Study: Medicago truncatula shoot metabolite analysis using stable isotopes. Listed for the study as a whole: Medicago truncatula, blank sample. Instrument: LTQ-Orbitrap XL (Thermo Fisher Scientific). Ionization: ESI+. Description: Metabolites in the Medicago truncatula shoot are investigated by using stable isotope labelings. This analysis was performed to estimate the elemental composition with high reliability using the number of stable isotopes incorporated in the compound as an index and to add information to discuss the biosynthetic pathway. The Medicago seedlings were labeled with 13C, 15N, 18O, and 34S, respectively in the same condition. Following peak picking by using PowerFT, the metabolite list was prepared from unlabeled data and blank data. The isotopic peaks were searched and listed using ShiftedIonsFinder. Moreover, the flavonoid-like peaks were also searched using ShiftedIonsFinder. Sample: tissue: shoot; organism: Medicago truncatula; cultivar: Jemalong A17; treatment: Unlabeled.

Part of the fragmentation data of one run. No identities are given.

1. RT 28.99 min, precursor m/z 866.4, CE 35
peaks <- data.frame(mass = c(377.8, 496.3, 508.6, 510.6, 523.9, 541.6, 604.8, 690.6, 703.8, 704.5, 711.1, 776.2, 780.5, 804.6, 838.6, 847.8, 848.9),
  y = c(9, 27, 29, 13, 10, 4, 11, 22, 18, 22, 14, 34, 33, 11, 40, 25, 100))

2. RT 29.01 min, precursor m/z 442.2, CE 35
peaks <- data.frame(mass = c(178.0, 201.1, 202.1, 231.2, 247.0, 248.5, 249.2, 250.1, 275.8, 277.0, 294.1, 295.3, 300.1, 317.0, 318.1, 333.8, 350.9, 351.9, 355.2, 369.0, 370.0, 425.7),
  y = c(12, 18, 12, 14, 13, 24, 39, 39, 35, 44, 12, 12, 21, 17, 40, 18, 35, 100, 18, 17, 45, 12))

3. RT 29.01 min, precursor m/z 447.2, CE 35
peaks <- data.frame(mass = c(169.2, 183.0, 184.1, 196.2, 213.2, 214.1, 243.0, 244.1, 272.1, 287.1, 288.1, 298.0, 303.2, 315.3, 316.1, 345.3, 359.3, 389.3),
  y = c(1, 2, 1, 4, 27, 47, 1, 1, 11, 41, 1, 5, 1, 21, 57, 24, 41, 100))

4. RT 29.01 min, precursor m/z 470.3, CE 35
peaks <- data.frame(mass = c(141.0, 149.9, 154.1, 172.1, 177.0, 219.1, 236.2, 236.9, 247.1, 248.8, 258.0, 275.3, 276.0, 292.1, 294.0, 295.0, 310.1, 321.0, 338.5, 339.1, 350.9, 382.1),
  y = c(10, 2, 3, 12, 3, 17, 8, 21, 5, 6, 43, 12, 88, 11, 97, 7, 9, 2, 16, 100, 5, 77))

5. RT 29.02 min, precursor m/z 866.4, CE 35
peaks <- data.frame(mass = c(288.7, 360.4, 528.4, 573.2, 574.6, 606.5, 627.1, 687.7, 691.7, 704.7, 721.3, 760.6, 781.0, 795.0, 802.3, 815.5, 816.3, 821.3, 822.6, 834.2, 848.4, 849.3),
  y = c(75, 19, 27, 31, 33, 26, 18, 21, 17, 39, 25, 16, 15, 22, 15, 30, 64, 26, 100, 27, 41, 29))

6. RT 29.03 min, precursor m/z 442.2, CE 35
peaks <- data.frame(mass = c(178.0, 201.1, 202.1, 232.1, 247.1, 248.2, 249.1, 250.1, 275.9, 277.1, 294.1, 300.0, 317.2, 317.9, 334.3, 350.5, 351.4, 352.1, 355.2, 368.9, 369.9, 425.1),
  y = c(20, 22, 17, 15, 36, 41, 73, 77, 63, 52, 18, 18, 19, 39, 27, 26, 82, 100, 42, 37, 81, 22))

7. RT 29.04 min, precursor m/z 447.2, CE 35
peaks <- data.frame(mass = c(140.1, 169.1, 183.0, 184.2, 196.1, 213.2, 214.1, 244.1, 271.4, 272.2, 287.1, 288.2, 298.1, 315.4, 316.1, 345.3, 359.2, 389.3),
  y = c(1, 1, 2, 1, 4, 25, 43, 1, 2, 7, 37, 2, 4, 26, 48, 22, 38, 100))

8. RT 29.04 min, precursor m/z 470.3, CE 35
peaks <- data.frame(mass = c(141.0, 154.1, 172.0, 204.9, 219.0, 236.1, 237.0, 247.0, 249.1, 257.5, 258.2, 276.0, 292.1, 294.0, 295.0, 310.1, 321.1, 339.0, 351.0, 368.5, 382.1, 452.2),
  y = c(7, 3, 7, 3, 11, 5, 21, 3, 4, 6, 32, 88, 13, 86, 5, 8, 3, 100, 4, 4, 60, 3))

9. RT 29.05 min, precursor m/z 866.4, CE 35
peaks <- data.frame(mass = c(392.7, 415.4, 501.5, 541.7, 555.2, 600.7, 661.5, 682.3, 690.4, 707.6, 727.3, 743.2, 744.7, 753.2, 766.4, 787.5, 790.3, 804.3, 816.1, 822.3, 834.4, 848.0),
  y = c(15, 18, 12, 18, 12, 32, 13, 14, 17, 20, 14, 48, 19, 32, 13, 13, 34, 25, 100, 41, 69, 69))

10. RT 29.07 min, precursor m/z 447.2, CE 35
peaks <- data.frame(mass = c(140.1, 156.1, 169.2, 183.0, 184.1, 196.1, 213.1, 214.1, 243.2, 244.2, 272.0, 287.2, 288.1, 298.0, 314.5, 315.3, 316.1, 333.2, 345.3, 359.3, 389.3),
  y = c(1, 1, 2, 3, 1, 3, 23, 53, 1, 2, 10, 39, 2, 6, 1, 23, 53, 1, 22, 43, 100))

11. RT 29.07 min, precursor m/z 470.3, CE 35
peaks <- data.frame(mass = c(141.1, 154.2, 172.1, 219.1, 235.9, 236.8, 247.1, 249.2, 258.0, 275.4, 276.0, 285.3, 292.1, 294.0, 294.9, 310.2, 338.5, 339.1, 351.0, 382.1, 451.2, 452.3),
  y = c(10, 6, 11, 16, 6, 20, 5, 5, 43, 18, 84, 5, 14, 100, 8, 8, 37, 81, 5, 82, 8, 11))

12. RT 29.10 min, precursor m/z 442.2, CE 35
peaks <- data.frame(mass = c(201.1, 247.1, 248.2, 249.0, 250.0, 276.0, 276.9, 294.2, 295.0, 317.0, 318.1, 333.8, 350.2, 351.1, 352.1, 354.2, 355.2, 368.8, 370.0, 399.3, 425.0, 425.7),
  y = c(11, 25, 27, 52, 48, 37, 34, 11, 11, 11, 32, 22, 12, 35, 100, 13, 17, 15, 45, 26, 21, 23))

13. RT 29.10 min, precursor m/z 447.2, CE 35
peaks <- data.frame(mass = c(153.9, 156.2, 169.1, 182.3, 183.0, 184.1, 196.0, 213.2, 214.0, 271.5, 272.1, 287.1, 288.1, 298.0, 303.3, 315.3, 316.0, 333.2, 345.3, 359.2, 383.3, 389.2),
  y = c(1, 1, 1, 1, 2, 1, 4, 26, 48, 4, 8, 41, 2, 6, 1, 25, 51, 1, 25, 42, 1, 100))

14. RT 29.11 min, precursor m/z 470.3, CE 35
peaks <- data.frame(mass = c(141.1, 154.1, 171.9, 189.8, 219.0, 237.0, 258.1, 275.9, 292.2, 293.0, 294.1, 310.0, 338.4, 339.1, 351.0, 381.5, 382.2, 424.3, 425.2, 426.3, 451.8, 452.4),
  y = c(10, 5, 14, 8, 11, 12, 40, 71, 6, 5, 75, 7, 14, 100, 6, 5, 52, 8, 5, 6, 10, 12))

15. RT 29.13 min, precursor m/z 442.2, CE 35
peaks <- data.frame(mass = c(201.1, 202.1, 231.1, 247.1, 248.4, 249.1, 250.0, 276.1, 277.0, 295.1, 300.0, 316.7, 317.6, 318.2, 350.4, 351.3, 352.1, 355.1, 369.2, 369.9, 399.3, 425.2),
  y = c(18, 14, 14, 22, 29, 62, 56, 30, 43, 15, 20, 19, 18, 22, 20, 86, 100, 31, 27, 52, 57, 45))

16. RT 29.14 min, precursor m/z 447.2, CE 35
peaks <- data.frame(mass = c(127.0, 169.1, 183.0, 184.2, 196.1, 212.0, 213.2, 214.1, 271.3, 272.1, 287.1, 298.1, 303.2, 315.4, 316.1, 345.3, 359.2, 383.3, 389.2, 401.1, 429.1),
  y = c(1, 1, 3, 1, 3, 3, 20, 37, 2, 6, 30, 5, 1, 23, 39, 18, 36, 1, 100, 1, 2))

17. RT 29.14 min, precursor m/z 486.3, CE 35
peaks <- data.frame(mass = c(220.9, 360.9, 378.9, 395.0, 405.3, 412.7, 423.1, 426.4, 433.2, 440.5, 441.2, 442.5, 450.9, 453.3, 468.3, 469.0),
  y = c(3, 2, 3, 3, 1, 1, 2, 4, 2, 2, 6, 2, 8, 1, 28, 100))

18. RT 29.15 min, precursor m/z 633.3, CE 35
peaks <- data.frame(mass = c(287.2, 399.1, 460.3, 478.3, 510.3, 583.3, 601.3),
  y = c(2, 1, 8, 3, 20, 1, 100))

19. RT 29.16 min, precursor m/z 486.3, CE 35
peaks <- data.frame(mass = c(220.9, 379.1, 394.9, 412.8, 426.3, 441.2, 450.4, 451.0, 468.8),
  y = c(2, 3, 3, 1, 1, 4, 2, 7, 100))

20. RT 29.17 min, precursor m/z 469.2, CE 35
peaks <- data.frame(mass = c(164.9, 221.0, 231.1, 249.0, 285.3, 325.2, 338.1, 343.0, 361.2, 367.2, 377.1, 378.9, 381.0, 383.1, 394.4, 395.1, 412.4, 413.1, 425.3, 449.8, 450.4, 451.0),
  y = c(9, 19, 7, 11, 15, 8, 16, 10, 30, 7, 34, 35, 7, 9, 16, 96, 7, 22, 7, 6, 18, 100))

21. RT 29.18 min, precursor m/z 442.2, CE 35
peaks <- data.frame(mass = c(176.9, 177.8, 248.2, 249.1, 250.1, 275.9, 277.0, 300.3, 317.4, 318.1, 336.0, 351.1, 352.1, 355.1, 369.0, 370.0, 380.2, 397.2, 399.2, 411.1, 425.3, 426.0),
  y = c(13, 13, 22, 51, 42, 29, 27, 17, 21, 17, 12, 36, 100, 17, 20, 38, 11, 16, 36, 27, 75, 14))

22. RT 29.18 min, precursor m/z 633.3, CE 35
peaks <- data.frame(mass = c(287.3, 460.3, 478.3, 510.3, 601.3),
  y = c(2, 8, 4, 20, 100))

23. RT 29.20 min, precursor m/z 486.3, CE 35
peaks <- data.frame(mass = c(221.0, 361.1, 378.9, 394.9, 412.3, 413.0, 441.2, 450.2, 451.1, 454.3, 468.2, 468.9),
  y = c(2, 1, 4, 4, 1, 1, 8, 2, 8, 1, 18, 100))

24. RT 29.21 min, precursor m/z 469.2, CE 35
peaks <- data.frame(mass = c(165.0, 220.5, 221.2, 249.0, 285.3, 325.3, 338.0, 360.6, 361.2, 377.3, 379.1, 381.2, 383.2, 394.4, 395.1, 406.1, 413.0, 423.3, 425.0, 433.4, 450.3, 451.0),
  y = c(6, 6, 15, 8, 17, 11, 10, 9, 22, 28, 17, 5, 4, 12, 72, 11, 23, 9, 13, 4, 13, 100))

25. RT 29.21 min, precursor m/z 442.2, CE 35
peaks <- data.frame(mass = c(176.2, 177.0, 178.0, 230.9, 232.2, 247.2, 248.8, 250.1, 276.1, 277.0, 295.1, 309.5, 318.0, 351.1, 352.0, 368.9, 369.9, 397.2, 399.4, 411.2, 424.4, 425.5),
  y = c(9, 33, 30, 18, 12, 18, 96, 57, 13, 18, 8, 9, 18, 43, 100, 29, 55, 11, 24, 48, 15, 99))

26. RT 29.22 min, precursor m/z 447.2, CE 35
peaks <- data.frame(mass = c(126.9, 183.2, 212.3, 213.1, 214.2, 271.2, 287.1, 298.0, 315.3, 316.1, 345.2, 359.2, 389.2),
  y = c(2, 1, 3, 6, 3, 1, 7, 2, 19, 29, 4, 21, 100))

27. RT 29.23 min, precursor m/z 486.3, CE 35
peaks <- data.frame(mass = c(221.1, 362.3, 378.9, 394.8, 412.9, 441.0, 450.4, 451.1, 453.2, 454.3, 467.7, 468.9),
  y = c(2, 1, 2, 2, 2, 9, 3, 7, 2, 2, 4, 100))

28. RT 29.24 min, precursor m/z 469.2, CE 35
peaks <- data.frame(mass = c(221.0, 234.5, 248.5, 285.2, 299.3, 325.2, 337.1, 338.0, 343.2, 361.0, 377.2, 379.1, 381.0, 394.4, 395.0, 406.2, 412.9, 423.4, 425.1, 433.4, 450.0, 451.0),
  y = c(13, 6, 6, 25, 7, 21, 7, 10, 8, 26, 21, 11, 14, 13, 68, 6, 33, 10, 17, 6, 9, 100))

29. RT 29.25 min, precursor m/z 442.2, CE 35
peaks <- data.frame(mass = c(176.9, 177.9, 196.1, 232.3, 247.3, 248.7, 249.6, 271.5, 276.1, 316.8, 318.0, 351.0, 352.1, 357.2, 369.4, 370.2, 399.3, 410.4, 411.3, 424.3, 425.3, 425.9),
  y = c(59, 48, 11, 16, 32, 35, 24, 14, 25, 11, 16, 47, 98, 20, 61, 16, 31, 13, 54, 26, 100, 39))

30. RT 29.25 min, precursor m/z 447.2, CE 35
peaks <- data.frame(mass = c(127.1, 213.0, 214.0, 287.2, 298.1, 315.4, 316.1, 345.3, 359.3, 389.2),
  y = c(2, 7, 2, 5, 1, 18, 25, 4, 19, 100))

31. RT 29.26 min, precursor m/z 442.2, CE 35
peaks <- data.frame(mass = c(176.8, 201.1, 231.2, 247.0, 249.0, 265.0, 276.0, 293.5, 294.2, 299.1, 310.7, 317.3, 335.2, 350.6, 351.2, 368.4, 369.0, 375.2, 409.1, 423.4, 424.1, 424.8),
  y = c(100, 4, 8, 5, 55, 4, 7, 2, 5, 2, 3, 7, 3, 12, 97, 20, 58, 3, 8, 9, 9, 38))

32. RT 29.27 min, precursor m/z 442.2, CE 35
peaks <- data.frame(mass = c(176.2, 177.0, 177.9, 247.1, 248.1, 249.0, 249.9, 275.7, 311.1, 317.2, 318.0, 351.0, 352.1, 368.9, 370.0, 399.1, 410.0, 411.2, 423.7, 424.5, 425.5, 426.2),
  y = c(30, 70, 57, 21, 20, 55, 35, 39, 13, 30, 13, 100, 95, 70, 69, 14, 55, 44, 29, 65, 79, 16))

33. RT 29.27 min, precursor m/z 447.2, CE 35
peaks <- data.frame(mass = c(127.1, 212.4, 213.1, 214.1, 287.1, 298.0, 315.4, 316.1, 345.4, 359.2, 389.2),
  y = c(2, 2, 7, 2, 4, 1, 17, 27, 4, 19, 100))

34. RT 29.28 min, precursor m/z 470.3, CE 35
peaks <- data.frame(mass = c(141.0, 142.1, 150.0, 154.1, 172.1, 231.1, 236.0, 247.0, 249.1, 258.0, 264.9, 276.0, 294.0, 334.2, 339.0, 351.2, 382.1, 424.3, 425.1, 426.2, 451.4, 452.5),
  y = c(10, 2, 5, 2, 23, 1, 3, 2, 4, 4, 1, 45, 73, 1, 100, 2, 31, 2, 1, 2, 3, 2))

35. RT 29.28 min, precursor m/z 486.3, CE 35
peaks <- data.frame(mass = c(165.0, 220.8, 363.3, 378.6, 394.4, 395.1, 405.3, 412.8, 423.4, 426.4, 439.5, 440.5, 441.2, 442.6, 450.0, 450.9, 453.5, 454.1, 467.4, 468.2, 468.9, 477.1),
  y = c(1, 4, 1, 3, 3, 4, 1, 3, 3, 3, 2, 3, 13, 2, 1, 8, 1, 5, 3, 9, 100, 2))

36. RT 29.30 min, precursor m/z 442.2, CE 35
peaks <- data.frame(mass = c(176.9, 178.0, 232.2, 248.3, 249.0, 250.1, 269.2, 276.3, 295.0, 316.9, 351.1, 352.1, 369.0, 370.0, 397.4, 399.3, 401.6, 407.2, 411.3, 420.4, 424.6, 425.6),
  y = c(63, 35, 10, 12, 33, 36, 12, 9, 10, 11, 48, 90, 28, 48, 16, 19, 12, 9, 16, 10, 19, 100))

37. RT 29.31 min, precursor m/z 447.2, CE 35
peaks <- data.frame(mass = c(127.1, 212.4, 213.0, 214.1, 271.1, 287.2, 297.9, 315.3, 316.1, 345.4, 359.2, 389.3),
  y = c(2, 2, 7, 2, 1, 5, 2, 17, 29, 4, 17, 100))

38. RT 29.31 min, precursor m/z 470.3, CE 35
peaks <- data.frame(mass = c(141.0, 150.0, 154.0, 172.0, 230.0, 235.9, 249.1, 258.1, 275.4, 276.0, 293.0, 294.0, 339.0, 351.0, 381.5, 382.1, 407.4, 411.2, 425.3, 438.3, 451.3, 452.3),
  y = c(11, 6, 2, 26, 2, 3, 4, 5, 10, 36, 7, 74, 100, 2, 3, 28, 3, 2, 4, 2, 4, 5))

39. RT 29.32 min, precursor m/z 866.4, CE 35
peaks <- data.frame(mass = c(271.4, 392.7, 519.3, 580.8, 653.7, 675.5, 689.2, 704.4, 718.3, 736.7, 769.3, 778.5, 780.5, 794.7, 812.8, 820.5, 822.4, 830.8, 834.1, 844.0, 847.5, 848.2),
  y = c(21, 27, 43, 19, 20, 20, 22, 30, 28, 40, 25, 22, 27, 20, 19, 54, 100, 17, 37, 64, 24, 45))

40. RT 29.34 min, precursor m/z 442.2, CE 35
peaks <- data.frame(mass = c(177.0, 177.9, 195.2, 249.0, 250.2, 276.1, 277.0, 295.5, 311.3, 317.9, 351.1, 352.2, 357.1, 369.1, 370.0, 381.1, 397.2, 399.2, 411.4, 415.2, 425.4, 433.9),
  y = c(50, 24, 14, 60, 47, 17, 22, 16, 17, 31, 60, 100, 31, 35, 61, 23, 24, 40, 23, 14, 91, 20))

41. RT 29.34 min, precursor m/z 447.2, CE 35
peaks <- data.frame(mass = c(127.0, 212.9, 214.1, 271.2, 287.1, 298.0, 315.4, 316.1, 345.3, 359.3, 383.2, 389.2),
  y = c(2, 9, 4, 1, 6, 2, 19, 29, 5, 20, 1, 100))

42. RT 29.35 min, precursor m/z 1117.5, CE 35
peaks <- data.frame(mass = c(391.5, 409.2, 437.2, 447.2, 455.3, 465.1, 585.3, 613.3, 630.2, 631.0, 648.7, 715.2, 743.3, 761.2, 779.2, 811.2, 891.2, 922.9, 937.3, 955.0, 1073.8, 1099.4),
  y = c(24, 30, 17, 17, 76, 19, 19, 55, 17, 100, 20, 23, 49, 85, 50, 17, 31, 22, 35, 32, 17, 30))

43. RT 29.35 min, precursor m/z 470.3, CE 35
peaks <- data.frame(mass = c(141.0, 172.0, 231.0, 249.1, 257.9, 275.2, 276.0, 294.0, 339.1, 382.2, 405.5, 406.5, 407.3, 412.4, 423.6, 424.6, 426.3, 433.6, 434.6, 438.4, 451.3, 452.2),
  y = c(9, 25, 3, 3, 6, 8, 42, 74, 100, 27, 4, 4, 3, 3, 7, 7, 3, 4, 5, 3, 6, 18))

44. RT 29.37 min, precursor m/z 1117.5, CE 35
peaks <- data.frame(mass = c(379.6, 455.1, 468.7, 546.1, 567.3, 603.2, 613.3, 630.9, 691.5, 715.1, 733.0, 742.6, 761.2, 779.1, 811.3, 890.8, 901.3, 954.9, 1003.5, 1004.5, 1080.9, 1098.9),
  y = c(20, 27, 18, 19, 32, 17, 53, 100, 18, 52, 16, 20, 75, 95, 16, 14, 70, 25, 26, 18, 20, 28))

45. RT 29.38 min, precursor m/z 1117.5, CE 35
peaks <- data.frame(mass = c(455.3, 477.5, 592.1, 613.4, 633.1, 642.8, 650.3, 724.5, 761.6, 840.2, 866.6, 891.0, 903.0, 919.6, 942.3, 954.8, 956.0, 972.4, 1072.0, 1072.7, 1082.5, 1100.5),
  y = c(46, 76, 45, 59, 38, 34, 100, 58, 53, 80, 81, 43, 40, 65, 46, 36, 35, 53, 71, 48, 37, 73))

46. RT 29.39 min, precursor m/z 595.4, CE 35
peaks <- data.frame(mass = c(329.1, 347.2, 391.4, 454.2, 462.7, 479.1, 505.3, 509.3, 523.3, 541.0, 548.9, 550.6, 551.3, 559.0, 559.9, 564.2, 567.4, 576.4, 577.3, 579.5, 580.2, 586.2),
  y = c(7, 6, 6, 5, 7, 5, 8, 6, 7, 8, 9, 6, 28, 66, 6, 7, 11, 25, 100, 5, 8, 6))

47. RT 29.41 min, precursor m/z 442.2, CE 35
peaks <- data.frame(mass = c(176.3, 177.0, 201.1, 231.2, 247.1, 249.0, 275.2, 275.9, 293.2, 294.1, 317.1, 333.2, 334.8, 350.4, 351.1, 368.9, 397.4, 406.4, 409.0, 423.2, 424.4, 425.2),
  y = c(16, 55, 6, 12, 11, 64, 5, 18, 5, 7, 17, 5, 6, 19, 100, 70, 7, 5, 6, 20, 50, 12))

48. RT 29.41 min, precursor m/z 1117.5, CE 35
peaks <- data.frame(mass = c(409.4, 437.5, 455.6, 464.0, 465.1, 567.0, 613.1, 630.9, 641.2, 649.1, 733.0, 743.4, 761.2, 779.2, 891.0, 895.8, 919.1, 936.8, 945.8, 1072.4, 1073.5, 1099.1),
  y = c(29, 99, 32, 33, 76, 28, 86, 26, 49, 50, 36, 25, 100, 69, 24, 32, 43, 58, 24, 70, 92, 33))

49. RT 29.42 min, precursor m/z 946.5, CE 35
peaks <- data.frame(mass = c(411.3, 419.5, 455.3, 473.2, 569.4, 619.5, 634.6, 654.2, 663.2, 667.5, 697.9, 765.6, 767.0, 783.9, 785.0, 901.1, 902.4, 911.1, 914.3, 927.5, 928.6, 929.3),
  y = c(21, 14, 70, 100, 14, 14, 46, 19, 15, 20, 18, 24, 72, 15, 15, 33, 18, 29, 50, 28, 38, 33))

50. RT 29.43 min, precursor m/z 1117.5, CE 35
peaks <- data.frame(mass = c(455.4, 456.2, 519.5, 589.7, 613.4, 636.5, 708.2, 717.9, 743.4, 744.5, 752.3, 760.7, 762.4, 798.7, 811.1, 905.0, 909.4, 914.5, 968.3, 970.2, 998.4, 1055.7),
  y = c(43, 41, 49, 62, 76, 100, 42, 51, 76, 58, 58, 66, 70, 52, 82, 69, 75, 64, 58, 51, 100, 60))

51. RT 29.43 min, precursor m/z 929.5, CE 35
peaks <- data.frame(mass = c(378.6, 411.4, 491.5, 505.5, 531.2, 566.9, 591.3, 711.6, 728.3, 764.2, 767.4, 771.6, 820.3, 824.1, 835.5, 841.4, 843.2, 866.4, 879.6, 893.3, 897.5, 911.1),
  y = c(14, 12, 21, 22, 15, 14, 25, 26, 14, 11, 22, 17, 12, 16, 21, 19, 41, 26, 12, 11, 100, 55))

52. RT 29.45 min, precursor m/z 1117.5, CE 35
peaks <- data.frame(mass = c(409.4, 455.4, 567.0, 613.2, 631.1, 636.4, 724.3, 743.2, 760.8, 800.8, 839.5, 855.1, 909.1, 937.0, 973.7, 986.5, 994.2, 1029.7, 1064.3, 1071.1, 1073.2, 1098.3),
  y = c(29, 25, 25, 74, 68, 29, 25, 48, 21, 35, 53, 24, 34, 26, 22, 27, 22, 21, 40, 42, 100, 28))

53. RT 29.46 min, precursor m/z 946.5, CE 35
peaks <- data.frame(mass = c(455.2, 457.5, 473.4, 541.4, 568.5, 635.0, 667.6, 697.8, 735.4, 766.9, 770.2, 771.5, 831.0, 857.7, 897.7, 902.7, 910.7, 914.2, 924.4, 928.6, 929.4, 938.0),
  y = c(93, 85, 40, 22, 22, 90, 30, 28, 22, 100, 49, 25, 42, 41, 48, 56, 65, 41, 66, 28, 62, 30))

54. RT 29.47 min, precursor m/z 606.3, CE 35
peaks <- data.frame(mass = c(287.4, 295.3, 299.2, 305.2, 313.4, 403.2, 419.1, 425.9, 515.8, 535.5, 540.0, 543.1, 552.9, 553.5, 560.9, 561.6, 570.7, 583.2, 584.1, 588.3, 589.3, 596.1),
  y = c(21, 19, 17, 21, 56, 12, 12, 19, 21, 14, 17, 15, 46, 13, 34, 15, 52, 15, 15, 100, 25, 19))

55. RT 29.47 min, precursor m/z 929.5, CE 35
peaks <- data.frame(mass = c(353.4, 417.2, 439.2, 455.3, 473.4, 625.1, 637.5, 659.6, 681.5, 685.6, 703.1, 743.5, 753.2, 768.6, 774.4, 779.4, 838.9, 841.2, 868.6, 885.6, 911.2, 912.1),
  y = c(21, 20, 20, 37, 44, 27, 19, 22, 43, 24, 20, 24, 18, 34, 26, 18, 25, 40, 22, 58, 100, 40))

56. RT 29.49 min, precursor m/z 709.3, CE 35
peaks <- data.frame(mass = c(554.2, 586.4, 645.2, 677.1),
  y = c(2, 8, 10, 100))

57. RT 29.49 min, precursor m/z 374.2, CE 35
peaks <- data.frame(mass = c(235.0, 253.1, 311.3, 312.8, 321.0, 338.0, 338.9, 342.3, 357.0, 358.2),
  y = c(32, 12, 1, 2, 1, 2, 9, 1, 100, 10))

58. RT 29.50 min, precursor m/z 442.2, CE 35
peaks <- data.frame(mass = c(159.2, 177.0, 195.1, 201.1, 231.0, 247.1, 248.5, 249.1, 265.1, 275.1, 276.0, 294.1, 317.0, 333.2, 350.1, 351.0, 354.2, 368.4, 369.1, 379.3, 423.4, 424.5),
  y = c(14, 33, 9, 14, 11, 25, 17, 58, 11, 11, 31, 11, 28, 12, 11, 100, 18, 12, 56, 9, 8, 58))

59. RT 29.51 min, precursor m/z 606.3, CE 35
peaks <- data.frame(mass = c(287.2, 293.3, 295.3, 313.1, 323.2, 358.2, 444.6, 463.3, 475.1, 502.2, 525.2, 544.2, 553.2, 560.1, 561.1, 562.2, 570.2, 571.1, 574.3, 576.1, 588.5, 596.5),
  y = c(34, 92, 36, 45, 19, 30, 44, 19, 27, 23, 21, 19, 37, 50, 47, 70, 22, 100, 34, 26, 90, 32))

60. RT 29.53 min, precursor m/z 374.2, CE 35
peaks <- data.frame(mass = c(235.0, 253.1, 312.8, 338.9, 355.3, 357.0, 358.0, 358.9),
  y = c(21, 10, 1, 7, 1, 100, 6, 1))

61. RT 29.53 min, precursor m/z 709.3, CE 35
peaks <- data.frame(mass = c(406.4, 506.0, 542.3, 544.3, 552.1, 554.3, 585.7, 586.4, 645.2, 646.4, 658.2, 659.3, 662.9, 664.0, 665.3, 672.8, 673.7, 677.1, 690.5, 691.2),
  y = c(1, 1, 1, 1, 4, 7, 2, 16, 15, 2, 1, 3, 2, 4, 3, 2, 1, 100, 2, 8))

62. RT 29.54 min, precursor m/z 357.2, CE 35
peaks <- data.frame(mass = c(207.2, 217.2, 235.0, 253.1, 321.0, 338.3, 339.1),
  y = c(3, 2, 100, 33, 3, 3, 17))

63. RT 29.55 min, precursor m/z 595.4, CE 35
peaks <- data.frame(mass = c(275.3, 289.1, 473.3, 491.4, 501.4, 505.3, 506.9, 510.1, 513.9, 523.1, 527.2, 541.0, 547.7, 549.0, 550.3, 551.3, 558.3, 558.9, 559.9, 563.4, 576.2, 577.0),
  y = c(4, 9, 7, 5, 4, 5, 6, 4, 7, 13, 5, 5, 5, 8, 6, 20, 7, 65, 7, 6, 11, 100))
